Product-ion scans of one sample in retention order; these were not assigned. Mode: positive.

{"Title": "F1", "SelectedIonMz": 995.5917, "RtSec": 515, "mzs": [995.592, 993.568, 992.656, 992.582, 991.557, 717.364, 715.363, 683.356, 379.280, 337.275], "intensities": [1000, 41, 9, 17, 14, 13, 12, 32, 10, 15]}

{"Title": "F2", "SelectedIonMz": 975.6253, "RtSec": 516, "mzs": [634.511, 633.509, 631.491, 616.501, 615.497, 613.483, 371.281, 354.275, 353.269, 351.253, 338.279, 337.274, 279.231, 277.218], "intensities": [226, 557, 132, 127, 406, 198, 212, 165, 614, 136, 249, 1000, 412, 126]}

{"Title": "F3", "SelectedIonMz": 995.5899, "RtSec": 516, "mzs": [995.592, 993.575, 992.610, 992.551, 991.562, 935.524, 717.366, 715.359, 685.357, 684.363, 683.369, 338.280, 337.270, 259.210], "intensities": [1000, 31, 8, 6, 8, 6, 11, 11, 6, 10, 30, 9, 7, 7]}

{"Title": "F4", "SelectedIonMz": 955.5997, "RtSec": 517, "mzs": [676.451, 675.448, 614.483, 613.481, 533.415, 532.408, 531.406, 491.374, 414.224, 413.218, 338.279, 337.274, 269.174, 229.142], "intensities": [77, 243, 83, 109, 113, 353, 978, 157, 66, 249, 267, 1000, 152, 143]}

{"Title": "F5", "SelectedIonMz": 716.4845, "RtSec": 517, "mzs": [716.480, 714.443, 713.440, 699.433, 529.352, 521.317, 472.280, 439.302, 438.298, 437.197, 325.217, 184.073, 177.057, 121.101], "intensities": [71, 25, 32, 39, 28, 45, 26, 45, 156, 23, 24, 1000, 79, 37]}

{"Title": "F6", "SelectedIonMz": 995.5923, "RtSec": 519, "mzs": [995.590, 993.574, 992.560, 991.568, 834.542, 717.346, 715.348, 683.364, 627.446, 432.287, 325.210], "intensities": [1000, 45, 22, 19, 7, 6, 20, 34, 6, 5, 10]}

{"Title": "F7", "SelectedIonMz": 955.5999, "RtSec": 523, "mzs": [613.482, 533.413, 532.412, 531.405, 492.380, 491.375, 413.219, 338.277, 337.274, 285.170, 277.223, 269.175, 229.143, 155.108], "intensities": [257, 89, 237, 483, 150, 451, 212, 240, 1000, 159, 82, 204, 498, 107]}

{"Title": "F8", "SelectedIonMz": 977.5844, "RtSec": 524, "mzs": [977.581, 681.342, 633.512, 631.488, 615.495, 371.281, 354.270, 353.270, 339.286, 338.279, 337.273, 335.258, 279.232, 261.219], "intensities": [1000, 40, 67, 52, 57, 44, 56, 168, 56, 33, 123, 35, 85, 36]}

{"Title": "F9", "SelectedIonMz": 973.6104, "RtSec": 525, "mzs": [973.609, 971.590, 970.567, 969.585, 631.497, 529.386, 354.271, 353.269, 351.253, 339.288, 337.275, 335.260, 279.232, 277.218], "intensities": [257, 399, 286, 333, 390, 277, 318, 534, 300, 444, 1000, 235, 321, 406]}

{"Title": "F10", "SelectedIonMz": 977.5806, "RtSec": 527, "mzs": [977.584, 974.606, 699.356, 681.347, 633.508, 632.486, 631.492, 353.270, 351.252, 339.288, 337.271, 335.259, 306.283, 277.217], "intensities": [1000, 31, 31, 58, 75, 64, 74, 159, 68, 69, 60, 40, 31, 37]}

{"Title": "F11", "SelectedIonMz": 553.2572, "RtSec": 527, "mzs": [553.256, 551.633, 550.629, 513.278, 298.348, 80.950], "intensities": [150, 349, 1000, 26, 42, 31]}

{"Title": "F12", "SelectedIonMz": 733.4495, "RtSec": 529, "mzs": [733.450, 522.316, 521.315, 453.213, 304.259, 227.126, 184.074, 173.019, 149.133], "intensities": [1000, 37, 73, 39, 26, 28, 94, 32, 41]}

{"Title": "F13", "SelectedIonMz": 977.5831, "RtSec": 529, "mzs": [977.581, 975.590, 775.535, 697.350, 683.361, 681.337, 632.491, 369.260, 353.268, 339.285, 338.276, 337.272, 279.234, 277.221], "intensities": [1000, 16, 17, 44, 30, 16, 25, 17, 36, 16, 25, 26, 17, 24]}

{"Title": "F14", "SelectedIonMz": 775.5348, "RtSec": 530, "mzs": [773.624, 772.622, 614.486, 613.484, 338.277, 337.274, 333.246, 320.258, 307.283, 306.280, 259.206, 238.178, 185.077, 184.074], "intensities": [39, 76, 59, 121, 35, 135, 45, 32, 92, 340, 79, 46, 91, 1000]}

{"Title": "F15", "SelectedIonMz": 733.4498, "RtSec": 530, "mzs": [733.449, 534.486, 522.312, 521.306, 453.212, 369.339, 337.270, 244.209, 195.139, 184.073], "intensities": [1000, 24, 30, 84, 105, 23, 27, 23, 25, 120]}

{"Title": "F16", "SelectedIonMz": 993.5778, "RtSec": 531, "mzs": [993.576, 831.522, 713.343, 685.354, 684.377, 683.364, 521.325, 337.271, 293.216], "intensities": [1000, 18, 17, 7, 10, 38, 8, 11, 8]}

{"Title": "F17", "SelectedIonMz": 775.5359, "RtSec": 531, "mzs": [773.624, 772.616, 614.488, 613.482, 340.286, 338.277, 337.273, 320.259, 307.283, 306.281, 259.206, 238.181, 185.076, 184.074], "intensities": [45, 41, 32, 75, 51, 37, 108, 45, 63, 254, 60, 36, 77, 1000]}

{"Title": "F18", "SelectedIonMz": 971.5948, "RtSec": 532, "mzs": [971.587, 631.492, 630.482, 629.479, 548.400, 547.403, 368.250, 367.245, 351.253, 338.279, 337.275, 293.211, 275.202, 227.128], "intensities": [307, 201, 282, 645, 135, 280, 160, 369, 110, 317, 1000, 550, 110, 120]}

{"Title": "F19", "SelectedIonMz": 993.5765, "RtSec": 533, "mzs": [993.574, 816.507, 683.357, 304.269, 184.070], "intensities": [1000, 24, 71, 22, 29]}

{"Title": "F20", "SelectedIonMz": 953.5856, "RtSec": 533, "mzs": [951.661, 612.471, 611.469, 610.511, 609.511, 591.502, 353.271, 351.254, 335.257, 314.278, 313.276, 279.232, 277.216, 179.145], "intensities": [175, 251, 532, 143, 331, 324, 469, 382, 320, 189, 1000, 389, 195, 142]}

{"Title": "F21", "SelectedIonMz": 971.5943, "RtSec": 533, "mzs": [971.587, 631.498, 630.475, 629.483, 548.407, 547.397, 367.247, 339.290, 338.276, 337.278, 295.229, 293.210, 277.217, 193.121], "intensities": [1000, 195, 176, 356, 115, 338, 151, 137, 201, 638, 139, 191, 274, 134]}

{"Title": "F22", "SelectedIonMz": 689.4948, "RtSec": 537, "mzs": [689.495, 687.481, 686.464, 391.249, 375.247, 351.214, 337.237, 335.222, 301.214, 184.073], "intensities": [985, 1000, 144, 58, 23, 28, 34, 57, 36, 113]}

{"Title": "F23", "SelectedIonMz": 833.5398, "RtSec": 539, "mzs": [833.540, 831.523, 830.507, 775.456, 651.466, 575.508, 522.307, 521.309, 508.403, 507.399, 335.219, 313.275, 185.079, 184.075], "intensities": [1000, 108, 25, 21, 26, 31, 22, 81, 24, 55, 49, 29, 22, 27]}

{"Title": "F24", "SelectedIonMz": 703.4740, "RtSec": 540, "mzs": [703.477, 701.460, 701.383, 392.249, 391.246, 336.223, 335.222, 313.276, 184.071, 177.056], "intensities": [1000, 101, 26, 21, 100, 29, 126, 29, 38, 35]}

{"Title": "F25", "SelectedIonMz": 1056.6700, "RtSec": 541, "mzs": [572.516, 571.514, 570.511, 554.508, 553.502, 552.501, 535.496, 534.491, 314.274, 298.271, 280.265, 272.259, 262.254, 145.050], "intensities": [102, 400, 1000, 48, 282, 722, 50, 131, 39, 55, 174, 50, 94, 32]}

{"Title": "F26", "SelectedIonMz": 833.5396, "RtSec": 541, "mzs": [833.539, 831.521, 653.477, 652.445, 576.512, 575.499, 553.300, 538.325, 537.308, 521.311, 337.275, 313.272, 229.142, 184.073], "intensities": [1000, 260, 19, 23, 21, 24, 42, 20, 24, 42, 18, 20, 20, 86]}

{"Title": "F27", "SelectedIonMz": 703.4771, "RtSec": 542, "mzs": [703.477, 701.464, 700.454, 592.348, 440.309, 391.247, 335.222, 334.168, 313.278, 184.073, 177.057], "intensities": [1000, 28, 18, 19, 17, 74, 112, 19, 28, 31, 18]}

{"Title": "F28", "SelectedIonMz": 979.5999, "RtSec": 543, "mzs": [979.597, 977.576, 976.572, 975.573, 699.356, 684.366, 683.364, 371.281, 353.268, 339.284, 335.261], "intensities": [1000, 14, 7, 7, 15, 13, 38, 6, 5, 5, 7]}

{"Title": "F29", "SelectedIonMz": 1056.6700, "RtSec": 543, "mzs": [572.511, 571.516, 570.508, 554.505, 553.503, 552.500, 535.480, 534.491, 326.270, 298.271, 281.254, 280.265, 263.240, 262.258], "intensities": [107, 373, 1000, 62, 286, 700, 55, 62, 42, 57, 45, 151, 42, 89]}

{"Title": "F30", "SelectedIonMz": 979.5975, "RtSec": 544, "mzs": [979.597, 817.544, 700.360, 699.356, 684.364, 683.364], "intensities": [1000, 6, 7, 19, 17, 40]}

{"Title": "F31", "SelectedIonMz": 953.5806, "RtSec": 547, "mzs": [953.579, 951.679, 951.564, 757.548, 613.481, 353.269, 351.250, 337.275, 335.260, 278.219, 277.214, 275.203, 259.215, 184.074], "intensities": [1000, 36, 44, 34, 117, 95, 33, 81, 334, 46, 95, 35, 36, 36]}

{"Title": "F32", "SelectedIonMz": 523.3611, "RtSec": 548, "mzs": [523.360, 521.346, 267.121, 211.096, 185.075, 184.075, 137.060], "intensities": [1000, 139, 51, 55, 42, 175, 62]}

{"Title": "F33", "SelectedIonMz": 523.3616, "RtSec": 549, "mzs": [523.359, 521.346, 423.212, 389.344, 381.295, 267.119, 184.074, 137.061, 123.041, 104.108], "intensities": [1000, 47, 17, 29, 19, 23, 67, 88, 17, 26]}

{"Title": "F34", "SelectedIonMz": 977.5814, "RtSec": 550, "mzs": [977.582, 815.522, 699.354, 698.342, 697.344, 684.371, 683.364], "intensities": [1000, 8, 6, 7, 15, 16, 45]}

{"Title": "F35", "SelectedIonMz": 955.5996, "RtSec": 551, "mzs": [775.537, 631.493, 615.489, 614.487, 613.483, 352.256, 351.254, 338.277, 337.274, 278.221, 277.217, 259.206, 179.144, 135.117], "intensities": [40, 37, 93, 424, 1000, 88, 413, 194, 833, 69, 385, 40, 210, 37]}

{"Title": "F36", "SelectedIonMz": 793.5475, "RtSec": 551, "mzs": [780.554, 735.533, 614.487, 613.483, 605.550, 598.420, 597.414, 351.252, 338.277, 337.273, 277.217, 185.076, 184.074, 179.144], "intensities": [95, 40, 91, 174, 35, 37, 60, 135, 62, 302, 103, 47, 1000, 78]}

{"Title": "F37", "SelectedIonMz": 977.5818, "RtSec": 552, "mzs": [977.581, 815.530, 699.353, 698.343, 697.341, 684.365, 683.359, 616.496, 615.495, 614.486, 535.288, 339.290, 337.273, 335.264], "intensities": [1000, 8, 9, 10, 40, 11, 29, 7, 6, 7, 6, 9, 9, 6]}

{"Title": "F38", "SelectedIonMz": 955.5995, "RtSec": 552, "mzs": [631.493, 615.491, 614.488, 613.483, 352.257, 351.254, 338.277, 337.274, 295.228, 278.221, 277.217, 259.205, 179.143, 135.117], "intensities": [58, 90, 491, 1000, 127, 564, 99, 624, 54, 85, 489, 38, 224, 56]}

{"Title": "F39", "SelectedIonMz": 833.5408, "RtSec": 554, "mzs": [833.539, 831.528, 830.509, 575.502, 555.318, 554.304, 553.295, 522.311, 521.308, 337.274, 336.221, 335.218, 184.075], "intensities": [1000, 16, 13, 12, 10, 7, 32, 21, 83, 12, 8, 18, 21]}

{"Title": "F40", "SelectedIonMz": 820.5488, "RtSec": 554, "mzs": [820.544, 763.478, 762.474, 761.473, 639.480, 638.488, 637.482, 633.580, 337.272, 335.222, 185.078, 184.074, 146.983, 86.096], "intensities": [863, 87, 375, 616, 108, 416, 1000, 146, 75, 52, 149, 823, 200, 75]}

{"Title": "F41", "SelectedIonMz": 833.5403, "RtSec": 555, "mzs": [833.540, 831.518, 830.510, 719.438, 576.507, 575.499, 554.304, 553.298, 522.311, 521.308, 337.277, 335.219, 184.074, 91.041], "intensities": [1000, 21, 19, 8, 8, 8, 8, 49, 20, 84, 8, 21, 26, 8]}

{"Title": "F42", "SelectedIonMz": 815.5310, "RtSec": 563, "mzs": [815.533, 759.460, 635.466, 586.416, 585.411, 339.290, 335.260, 277.215, 185.080, 184.074], "intensities": [239, 28, 73, 25, 25, 32, 22, 26, 55, 1000]}

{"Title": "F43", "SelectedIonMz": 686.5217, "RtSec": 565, "mzs": [684.437, 683.459, 668.508, 506.457, 489.458, 488.446, 477.451, 280.266, 263.258, 262.253, 250.254, 245.229, 244.230, 95.086], "intensities": [76, 65, 117, 175, 115, 243, 70, 163, 251, 1000, 101, 80, 72, 65]}

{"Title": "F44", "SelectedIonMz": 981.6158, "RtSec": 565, "mzs": [981.613, 979.596, 978.684, 978.580, 977.586, 815.531, 699.365, 686.378, 685.383, 575.504, 373.274, 341.307, 306.279, 184.890], "intensities": [1000, 106, 8, 22, 38, 8, 11, 27, 41, 10, 10, 12, 17, 8]}

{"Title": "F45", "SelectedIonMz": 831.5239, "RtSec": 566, "mzs": [831.524, 828.634, 688.637, 687.621, 552.286, 551.281, 523.312, 522.315, 521.311, 337.274, 334.210, 333.203, 184.074, 95.086], "intensities": [1000, 12, 14, 18, 13, 29, 13, 33, 119, 11, 8, 20, 75, 9]}

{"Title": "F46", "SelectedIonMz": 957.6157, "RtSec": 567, "mzs": [955.598, 954.585, 953.584, 777.555, 616.503, 615.499, 354.273, 353.269, 338.278, 337.274, 335.259, 279.233, 263.239, 261.222], "intensities": [96, 72, 51, 61, 153, 354, 93, 390, 214, 1000, 75, 220, 48, 90]}

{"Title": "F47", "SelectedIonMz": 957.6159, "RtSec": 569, "mzs": [955.595, 954.585, 953.582, 777.552, 616.502, 615.499, 354.273, 353.269, 338.277, 337.274, 335.260, 279.233, 263.237, 261.222], "intensities": [586, 541, 441, 107, 241, 485, 134, 468, 232, 1000, 80, 296, 65, 118]}

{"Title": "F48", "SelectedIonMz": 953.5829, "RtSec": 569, "mzs": [953.582, 777.552, 759.538, 697.345, 616.502, 615.500, 354.273, 353.270, 338.277, 337.274, 335.258, 279.232, 263.237, 261.221], "intensities": [1000, 52, 34, 32, 90, 248, 46, 271, 82, 562, 58, 113, 36, 50]}

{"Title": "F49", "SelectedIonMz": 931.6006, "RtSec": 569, "mzs": [591.492, 590.488, 589.484, 352.256, 351.254, 314.279, 313.275, 295.231, 278.221, 277.218, 259.209, 180.146, 179.143, 121.101], "intensities": [85, 394, 1000, 138, 560, 133, 550, 53, 87, 499, 43, 42, 235, 51]}

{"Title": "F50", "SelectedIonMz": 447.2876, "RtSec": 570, "mzs": [447.286, 445.278, 311.160, 243.100, 189.052, 188.045, 187.035], "intensities": [1000, 31, 30, 22, 59, 213, 25]}

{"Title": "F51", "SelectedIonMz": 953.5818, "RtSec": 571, "mzs": [953.579, 777.553, 633.506, 616.500, 615.498, 354.271, 353.269, 339.292, 338.278, 337.274, 335.260, 279.232, 277.218, 261.224], "intensities": [226, 103, 63, 184, 571, 100, 465, 107, 153, 1000, 83, 258, 87, 101]}

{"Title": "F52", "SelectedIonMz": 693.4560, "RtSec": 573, "mzs": [693.457, 691.511, 691.437, 690.500, 510.477, 507.348, 506.355, 505.351, 483.364, 437.215, 353.236, 227.129, 211.095, 125.098], "intensities": [1000, 216, 22, 49, 12, 12, 44, 138, 13, 88, 13, 18, 73, 18]}

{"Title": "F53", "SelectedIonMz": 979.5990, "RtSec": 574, "mzs": [979.598, 977.667, 977.600, 810.643, 697.342, 683.348, 587.411, 306.278, 207.174, 204.088, 144.069], "intensities": [1000, 25, 47, 24, 25, 31, 24, 26, 22, 73, 31]}

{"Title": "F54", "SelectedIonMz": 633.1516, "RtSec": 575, "mzs": [633.151, 373.102, 361.023, 358.072, 357.068, 356.074, 355.068, 337.271, 299.063, 285.008, 225.061, 224.065, 223.063, 73.048], "intensities": [1000, 22, 21, 24, 108, 37, 47, 26, 35, 26, 31, 25, 45, 23]}

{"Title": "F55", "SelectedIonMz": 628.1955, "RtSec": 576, "mzs": [625.039, 359.029, 357.068, 356.069, 355.070, 341.017, 299.063, 286.012, 285.010, 281.053, 267.000, 225.051, 223.064, 73.048], "intensities": [153, 271, 122, 347, 1000, 136, 340, 127, 269, 256, 163, 154, 418, 132]}

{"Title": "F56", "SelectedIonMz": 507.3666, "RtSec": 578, "mzs": [507.366, 505.330, 313.273, 283.262, 274.272, 256.265, 252.128, 251.123, 195.099, 163.078, 137.059], "intensities": [1000, 36, 16, 116, 24, 130, 18, 25, 41, 18, 20]}

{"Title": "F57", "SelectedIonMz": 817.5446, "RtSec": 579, "mzs": [817.545, 815.532, 538.312, 537.305, 523.312, 522.312, 521.309, 338.276, 337.275, 319.232, 184.074], "intensities": [1000, 6, 14, 53, 5, 26, 98, 6, 11, 7, 70]}

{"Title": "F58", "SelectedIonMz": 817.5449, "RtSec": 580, "mzs": [817.544, 538.310, 537.304, 523.314, 522.313, 521.310, 337.275, 319.224, 184.074], "intensities": [1000, 18, 63, 6, 37, 109, 12, 5, 40]}

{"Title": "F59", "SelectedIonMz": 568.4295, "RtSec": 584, "mzs": [566.624, 466.314, 312.324, 311.298, 310.311, 283.272, 282.280, 235.130, 211.150, 209.131, 183.115, 173.134, 159.117, 119.085], "intensities": [541, 570, 509, 591, 986, 601, 904, 562, 680, 673, 598, 1000, 690, 566]}

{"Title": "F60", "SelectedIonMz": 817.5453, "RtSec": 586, "mzs": [817.539, 815.529, 535.288, 522.313, 521.310, 317.209, 185.077, 184.074], "intensities": [197, 1000, 40, 28, 107, 34, 20, 239]}

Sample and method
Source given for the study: food metagenome
MS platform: maXis
Run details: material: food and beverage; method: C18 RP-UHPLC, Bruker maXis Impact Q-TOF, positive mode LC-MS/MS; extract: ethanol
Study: Global Foodomics dataset 3500
Keywords: food
